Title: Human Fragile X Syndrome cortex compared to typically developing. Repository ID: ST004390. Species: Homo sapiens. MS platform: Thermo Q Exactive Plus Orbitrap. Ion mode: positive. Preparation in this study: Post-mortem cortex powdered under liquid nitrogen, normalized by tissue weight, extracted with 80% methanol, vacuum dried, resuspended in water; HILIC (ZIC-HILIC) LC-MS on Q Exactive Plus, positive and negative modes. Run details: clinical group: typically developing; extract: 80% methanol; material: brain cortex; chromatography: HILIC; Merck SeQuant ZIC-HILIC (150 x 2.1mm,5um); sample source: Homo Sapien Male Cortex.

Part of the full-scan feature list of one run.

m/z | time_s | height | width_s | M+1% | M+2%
251.069 | 517 | 2.0e5 | 21 | - | -
184.181 | 517 | 1.9e5 | 80 | - | -
185.111 | 518 | 3.1e5 | 18 | - | -
102.128 | 518 | 1.1e5 | 9 | - | -
288.119 | 519 | 3.0e5 | 17 | - | -
166.107 | 519 | 1.4e5 | 11 | - | -
184.064 | 521 | 6.8e5 | 24 | - | -
664.805 | 521 | 2.7e5 | 7 | - | -
212.053 | 521 | 1.9e5 | 20 | - | -
70.037 | 521 | 1.4e5 | 16 | - | -
215.154 | 522 | 4.9e5 | 4 | - | -
203.074 | 522 | 1.7e5 | 17 | - | -
712.006 | 524 | 6.0e5 | 10 | - | -
261.108 | 524 | 4.0e5 | 20 | - | -
210.087 | 524 | 2.8e5 | 13 | - | -
128.071 | 524 | 2.1e5 | 40 | - | -
107.049 | 524 | 1.4e5 | 27 | - | -
91.030 | 524 | 1.2e5 | 13 | - | -
80.050 | 525 | 6.6e5 | 21 | - | -
179.048 | 525 | 4.0e5 | 20 | - | -
346.047 | 525 | 3.8e5 | 16 | - | -
79.042 | 525 | 2.7e5 | 35 | - | -
233.059 | 525 | 2.1e5 | 17 | - | -
385.118 | 525 | 2.1e5 | 16 | - | -
100.076 | 525 | 1.2e5 | 11 | - | -
119.086 | 526 | 6.7e5 | 30 | - | -
340.028 | 526 | 1.9e5 | 21 | - | -
310.095 | 526 | 1.8e5 | 16 | - | -
906.095 | 526 | 1.2e5 | 8 | - | -
175.071 | 528 | 4.1e5 | 23 | - | -
104.060 | 528 | 3.0e5 | 17 | - | -
184.098 | 528 | 2.1e5 | 18 | - | -
421.110 | 528 | 1.8e5 | 11 | - | -
159.121 | 528 | 1.2e5 | 16 | - | -
162.022 | 528 | 1.2e5 | 16 | - | -
190.107 | 528 | 1.2e5 | 21 | - | -
250.093 | 528 | 8.1e4 | 10 | - | -
252.108 | 529 | 4.0e5 | 18 | - | -
292.058 | 529 | 2.7e5 | 13 | - | -
278.124 | 529 | 2.4e5 | 28 | - | -
86.058 | 529 | 2.1e5 | 13 | - | -
170.042 | 529 | 1.5e5 | 24 | - | -
260.027 | 529 | 1.3e5 | 16 | - | -
138.055 | 529 | 1.2e5 | 8 | - | -
95.086 | 531 | 4.3e5 | 17 | - | -
431.118 | 531 | 3.8e5 | 13 | - | -
399.129 | 531 | 3.0e5 | 13 | - | -
84.047 | 531 | 2.6e5 | 14 | - | -
664.606 | 531 | 2.3e5 | 13 | - | -
149.057 | 532 | 6.3e5 | 23 | - | -
148.052 | 532 | 4.0e5 | 13 | - | -
424.195 | 532 | 3.2e5 | 16 | - | -
246.156 | 534 | 3.0e5 | 27 | - | -
254.019 | 534 | 2.8e5 | 17 | - | -
206.055 | 535 | 7.3e5 | 20 | - | -
185.071 | 535 | 5.4e5 | 20 | - | -
131.034 | 535 | 5.4e5 | 24 | - | -
830.670 | 535 | 4.4e5 | 10 | - | -
712.149 | 535 | 3.7e5 | 20 | - | -
222.029 | 535 | 3.5e5 | 18 | - | -
302.134 | 535 | 3.1e5 | 16 | - | -
102.092 | 535 | 2.9e5 | 21 | - | -
141.139 | 535 | 2.8e5 | 38 | - | -
148.070 | 535 | 2.5e5 | 17 | - | -
84.047 | 535 | 2.4e5 | 17 | - | -
130.061 | 535 | 2.1e5 | 23 | - | -
202.180 | 535 | 2.0e5 | 92 | - | -
317.083 | 535 | 1.9e5 | 24 | - | -
148.040 | 535 | 1.8e5 | 23 | - | -
210.196 | 535 | 1.6e5 | 61 | - | -
85.029 | 536 | 5.8e5 | 23 | - | -
130.055 | 536 | 4.0e5 | 21 | - | -
766.852 | 536 | 2.4e5 | 26 | - | -
98.024 | 536 | 2.4e5 | 21 | - | -
211.056 | 536 | 1.7e5 | 27 | - | -
220.019 | 536 | 1.7e5 | 16 | - | -
168.044 | 536 | 1.6e5 | 13 | - | -
249.054 | 536 | 1.4e5 | 20 | - | -
76.040 | 538 | 5.7e5 | 20 | - | -
766.775 | 538 | 4.7e5 | 16 | - | -
766.621 | 538 | 4.2e5 | 18 | - | -
766.697 | 538 | 4.2e5 | 8 | - | -
130.057 | 538 | 2.2e5 | 13 | - | -
218.150 | 539 | 4.5e5 | 17 | - | -
156.070 | 539 | 4.1e5 | 11 | - | -
706.081 | 539 | 3.6e5 | 17 | - | -
711.792 | 539 | 3.5e5 | 18 | - | -
766.928 | 539 | 3.4e5 | 10 | - | -
70.029 | 539 | 3.3e5 | 24 | - | -
305.182 | 539 | 2.5e5 | 17 | - | -
706.224 | 539 | 2.4e5 | 8 | - | -
243.135 | 539 | 1.8e5 | 18 | - | -
767.160 | 539 | 1.7e5 | 23 | - | -
82.053 | 539 | 1.3e5 | 13 | - | -
214.059 | 541 | 2.4e5 | 20 | - | -
111.056 | 541 | 2.3e5 | 25 | - | -
241.117 | 541 | 2.2e5 | 16 | - | -
336.140 | 541 | 1.9e5 | 17 | - | -
345.077 | 541 | 1.9e5 | 21 | - | -
110.068 | 541 | 1.5e5 | 14 | - | -
160.073 | 541 | 1.3e5 | 14 | - | -
130.065 | 541 | 1.3e5 | 14 | - | -
148.079 | 542 | 6.1e5 | 8 | - | -
114.055 | 542 | 3.8e5 | 18 | - | -
452.217 | 542 | 3.0e5 | 20 | - | -
177.100 | 542 | 2.2e5 | 21 | - | -
906.004 | 542 | 2.1e5 | 7 | - | -
179.129 | 542 | 1.7e5 | 20 | - | -
200.184 | 542 | 1.5e5 | 92 | - | -
144.066 | 543 | 7.3e5 | 21 | - | -
157.074 | 543 | 7.2e5 | 21 | - | -
70.066 | 543 | 4.8e5 | 20 | - | -
242.126 | 543 | 4.7e5 | 18 | - | -
711.934 | 543 | 4.6e5 | 10 | - | -
162.112 | 543 | 4.0e5 | 18 | - | -
712.220 | 543 | 3.7e5 | 23 | - | -
248.160 | 543 | 3.3e5 | 21 | - | -
219.097 | 543 | 3.1e5 | 23 | - | -
141.066 | 543 | 2.7e5 | 18 | - | -
133.097 | 543 | 1.8e5 | 16 | - | -
201.087 | 543 | 1.8e5 | 21 | - | -
276.166 | 543 | 1.7e5 | 36 | - | -
180.113 | 543 | 1.6e5 | 13 | - | -
129.102 | 543 | 1.5e5 | 84 | - | -
358.122 | 543 | 1.4e5 | 21 | - | -
263.111 | 545 | 2.2e5 | 18 | - | -
98.060 | 545 | 2.0e5 | 23 | - | -
280.103 | 545 | 1.4e5 | 24 | - | -
219.134 | 545 | 1.3e5 | 14 | - | -
664.540 | 546 | 5.0e5 | 14 | - | -
712.078 | 546 | 4.7e5 | 30 | - | -
706.368 | 546 | 2.3e5 | 10 | - | -
111.069 | 546 | 2.1e5 | 27 | - | -
97.076 | 546 | 1.9e5 | 37 | - | -
511.096 | 546 | 1.4e5 | 13 | - | -
195.003 | 548 | 5.2e5 | 27 | - | -
618.073 | 548 | 5.0e5 | 43 | - | -
156.071 | 548 | 4.2e5 | 14 | - | -
617.823 | 548 | 3.9e5 | 19 | - | -
158.081 | 548 | 2.8e5 | 20 | - | -
243.109 | 548 | 2.1e5 | 14 | - | -
705.939 | 548 | 1.6e5 | 13 | - | -
81.045 | 548 | 1.4e5 | 20 | - | -
303.067 | 548 | 1.0e5 | 9 | - | -
173.021 | 549 | 7.3e5 | 21 | - | -
136.062 | 549 | 1.8e5 | 117 | - | -
112.087 | 549 | 1.6e5 | 23 | - | -
190.107 | 549 | 1.3e5 | 55 | - | -
216.985 | 549 | 9.6e4 | 10 | - | -
140.011 | 549 | 8.9e4 | 27 | - | -
712.292 | 551 | 3.2e5 | 14 | - | -
188.055 | 551 | 3.1e5 | 13 | - | -
618.198 | 551 | 3.0e5 | 32 | - | -
284.053 | 551 | 1.9e5 | 19 | - | -
830.589 | 551 | 1.3e5 | 10 | - | -
272.107 | 551 | 7.3e4 | 7 | - | -
305.080 | 552 | 2.9e5 | 17 | - | -
112.051 | 552 | 2.8e5 | 19 | - | -
87.092 | 552 | 2.6e5 | 83 | - | -
289.052 | 552 | 1.4e5 | 6 | - | -
292.102 | 552 | 1.3e5 | 14 | - | -
337.079 | 552 | 1.1e5 | 14 | - | -
197.041 | 552 | 1.1e5 | 11 | - | -
182.165 | 552 | 1.0e5 | 52 | - | -
705.795 | 552 | 8.2e4 | 16 | - | -
608.089 | 553 | 2.4e5 | 20 | - | -
275.135 | 553 | 2.2e5 | 17 | - | -
618.324 | 553 | 1.9e5 | 42 | - | -
138.055 | 553 | 1.9e5 | 27 | - | -
178.009 | 553 | 1.8e5 | 12 | - | -
297.034 | 553 | 1.2e5 | 16 | - | -
290.171 | 553 | 1.1e5 | 13 | - | -
157.134 | 553 | 7.1e4 | 36 | - | -
215.103 | 555 | 7.0e5 | 16 | 10 | -
275.052 | 555 | 4.8e5 | 17 | - | -
204.087 | 555 | 3.1e5 | 22 | - | -
324.059 | 555 | 2.1e5 | 23 | - | -
310.113 | 555 | 1.6e5 | 14 | - | -
617.697 | 555 | 1.5e5 | 20 | - | -
202.107 | 555 | 1.2e5 | 14 | - | -
270.100 | 555 | 1.1e5 | 16 | - | -
150.027 | 555 | 1.0e5 | 55 | - | -
120.102 | 555 | 7.6e4 | 28 | - | -
198.076 | 556 | 2.3e5 | 16 | - | -
100.022 | 556 | 2.1e5 | 26 | - | -
249.108 | 556 | 1.7e5 | 31 | - | -
102.128 | 556 | 1.3e5 | 73 | - | -
456.201 | 556 | 1.2e5 | 16 | - | -
233.126 | 556 | 1.0e5 | 14 | - | -
615.154 | 556 | 9.9e4 | 13 | - | -
249.063 | 556 | 9.2e4 | 17 | - | -
134.081 | 556 | 8.4e4 | 14 | - | -
124.041 | 556 | 7.9e4 | 30 | - | -
263.053 | 556 | 7.7e4 | 7 | - | -
428.275 | 556 | 6.3e4 | 30 | - | -
109.076 | 558 | 3.1e5 | 19 | - | -
234.077 | 558 | 2.9e5 | 17 | - | -
205.082 | 558 | 2.8e5 | 34 | - | -
298.101 | 558 | 1.1e5 | 16 | - | -
169.097 | 558 | 9.3e4 | 26 | - | -
